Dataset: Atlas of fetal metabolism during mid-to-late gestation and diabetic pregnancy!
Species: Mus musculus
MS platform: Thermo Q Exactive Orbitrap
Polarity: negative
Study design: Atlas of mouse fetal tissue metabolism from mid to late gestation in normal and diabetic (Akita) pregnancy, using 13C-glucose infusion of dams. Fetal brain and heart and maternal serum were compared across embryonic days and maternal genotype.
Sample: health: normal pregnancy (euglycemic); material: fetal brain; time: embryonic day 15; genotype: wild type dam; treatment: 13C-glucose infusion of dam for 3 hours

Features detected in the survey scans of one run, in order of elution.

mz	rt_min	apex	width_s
768.731	18.34	3.0e4	24
204.969	18.34	2.6e4	17
874.698	18.34	2.3e4	17
190.953	18.34	2.3e4	17
800.722	18.34	2.1e4	21
714.752	18.34	1.9e4	21
724.082	18.34	1.7e4	17
148.060	18.34	1.4e4	530
100.000	18.41	1.5e5	31
100.995	18.41	1.4e5	24
620.780	18.41	8.8e4	14
673.761	18.41	8.7e4	14
122.980	18.41	8.7e4	24
237.931	18.41	8.5e4	24
100.980	18.41	8.4e4	28
187.954	18.41	8.2e4	17
165.972	18.41	5.7e4	24
587.793	18.41	5.6e4	14
160.963	18.41	5.5e4	55
693.757	18.41	5.4e4	14
124.000	18.41	5.2e4	31
253.926	18.41	4.7e4	24
84.989	18.41	4.3e4	34
81.989	18.41	4.3e4	28
188.928	18.41	4.3e4	14
100.976	18.41	3.8e4	21
715.750	18.41	3.2e4	24
704.760	18.41	3.0e4	24
293.918	18.41	2.7e4	28
99.005	18.41	2.6e4	38
140.994	18.41	2.6e4	17
228.966	18.41	2.6e4	14
168.971	18.41	2.4e4	20
131.966	18.41	2.3e4	17
131.070	18.41	1.9e4	104
169.085	18.41	1.4e4	181
355.871	18.46	2.0e5	14
375.867	18.46	1.7e5	17
628.767	18.46	1.6e5	14
840.694	18.46	1.1e5	14
946.658	18.46	8.2e4	10
562.795	18.46	7.8e4	14
726.744	18.46	7.4e4	17
100.987	18.46	7.0e4	35
640.775	18.46	6.1e4	17
567.798	18.46	6.0e4	14
662.769	18.46	5.4e4	28
461.835	18.46	5.3e4	10
82.973	18.46	4.4e4	45
114.999	18.46	4.2e4	45
171.076	18.46	1.7e4	450
456.832	18.52	1.9e5	18
522.803	18.52	1.5e5	14
500.822	18.52	8.3e4	14
312.873	18.52	3.9e4	14
372.876	18.52	3.7e4	14
205.158	18.52	1.7e4	48
146.985	18.52	1.7e4	34
288.894	18.58	1.7e5	17
178.932	18.58	1.1e5	20
246.902	18.58	6.4e4	17
184.933	18.58	4.2e4	76
328.886	18.58	3.7e4	14
266.912	18.58	3.6e4	24
113.034	18.58	1.4e4	508
448.787	18.64	2.2e5	14
382.816	18.64	1.8e5	17
187.933	18.64	7.7e4	34
328.848	18.64	6.3e4	17
426.805	18.64	5.7e4	17
388.850	18.64	5.2e4	14
504.753	18.64	4.4e4	13
103.013	18.64	1.7e4	17
464.761	18.69	1.6e5	13
262.876	18.69	1.2e5	35
564.717	18.69	7.0e4	17
216.929	18.69	5.8e4	38
72.974	18.69	5.7e4	21
602.672	18.69	4.8e4	17
466.759	18.69	4.4e4	13
542.734	18.69	4.0e4	24
306.866	18.69	3.2e4	24
184.986	18.69	3.1e4	135
269.879	18.69	3.0e4	27
163.935	18.69	2.9e4	31
182.946	18.69	2.5e4	52
96.983	18.69	1.7e4	17
116.953	18.75	1.7e5	14
398.790	18.75	1.6e5	31
116.974	18.75	1.3e5	24
116.992	18.75	1.0e5	17
404.824	18.75	9.9e4	27
344.821	18.75	8.6e4	31
580.690	18.75	8.4e4	31
244.930	18.75	7.5e4	35
482.733	18.75	6.1e4	28
158.948	18.75	5.9e4	35
400.787	18.75	5.2e4	28
504.779	18.75	4.4e4	24
642.690	18.75	4.1e4	24
406.821	18.75	2.7e4	20
480.735	18.80	1.4e5	38
161.956	18.80	1.2e5	35
160.925	18.80	9.9e4	38
116.965	18.80	9.0e4	28
182.935	18.80	8.6e4	198
203.907	18.80	8.3e4	24
198.936	18.80	5.8e4	24
618.646	18.80	4.5e4	28
360.834	18.80	4.1e4	20
582.688	18.80	3.9e4	38
680.646	18.80	3.9e4	42
718.601	18.80	3.8e4	24
114.979	18.80	3.6e4	38
220.849	18.80	3.5e4	24
138.958	18.80	3.3e4	28
220.874	18.80	3.1e4	24
182.980	18.80	2.9e4	48
220.897	18.80	2.7e4	28
138.981	18.80	2.2e4	170
182.904	18.80	2.1e4	17
324.837	18.80	2.0e4	14
220.145	18.80	1.9e4	118
458.753	18.86	2.2e5	28
360.795	18.86	2.2e5	24
116.954	18.86	2.1e5	25
238.896	18.86	1.7e5	28
520.753	18.86	1.5e5	31
172.915	18.86	1.2e5	93
558.708	18.86	1.2e5	42
442.779	18.86	1.1e5	31
134.968	18.86	1.1e5	38
232.904	18.86	1.1e5	34
285.852	18.86	1.0e5	24
222.922	18.86	1.0e5	41
160.969	18.86	1.0e5	24
116.949	18.86	9.7e4	28
160.940	18.86	9.2e4	28
160.941	18.86	8.4e4	38
416.761	18.86	8.3e4	28
159.005	18.86	8.1e4	41
159.964	18.86	8.0e4	31
116.976	18.86	6.8e4	24
576.681	18.86	5.4e4	38
284.884	18.86	4.9e4	31
72.965	18.86	4.9e4	10
598.663	18.86	4.8e4	38
634.619	18.86	4.5e4	38
219.880	18.86	4.5e4	21
154.920	18.86	4.1e4	17
238.883	18.86	3.4e4	34
160.957	18.86	3.2e4	24
310.837	18.86	3.1e4	21
280.848	18.86	3.0e4	21
138.990	18.86	3.0e4	28
509.729	18.86	2.9e4	45
198.885	18.86	2.8e4	21
627.664	18.86	2.4e4	49
240.894	18.86	2.2e4	28
474.727	18.92	2.4e5	31
536.727	18.92	2.3e5	31
177.930	18.92	2.3e5	28
115.974	18.92	2.1e5	31
256.868	18.92	2.0e5	24
376.769	18.92	2.0e5	24
242.894	18.92	2.0e5	28
141.972	18.92	1.8e5	38
496.709	18.92	1.8e5	49
97.982	18.92	1.7e5	34
240.856	18.92	1.7e5	24
430.737	18.92	1.5e5	31
512.682	18.92	1.4e5	48
382.842	18.92	1.3e5	28
301.826	18.92	1.2e5	24
538.725	18.92	1.1e5	24
174.922	18.92	1.1e5	28
476.725	18.92	1.1e5	24
98.947	18.92	9.3e4	28
460.751	18.92	8.6e4	24
498.707	18.92	8.4e4	28
340.811	18.92	7.9e4	21
498.771	18.92	7.7e4	28
674.638	18.92	7.4e4	55
658.665	18.92	7.1e4	55
179.909	18.92	7.0e4	24
612.638	18.92	6.6e4	49
100.963	18.92	6.3e4	38
620.708	18.92	5.8e4	38
638.680	18.92	5.2e4	34
696.620	18.92	5.1e4	48
676.637	18.92	4.9e4	24
176.937	18.92	4.8e4	38
598.727	18.92	4.7e4	21
392.782	18.92	4.7e4	28
196.924	18.92	4.5e4	38
210.880	18.92	4.5e4	21
401.782	18.92	4.4e4	21
179.928	18.92	4.3e4	28
141.953	18.92	4.0e4	38
130.973	18.92	3.9e4	38
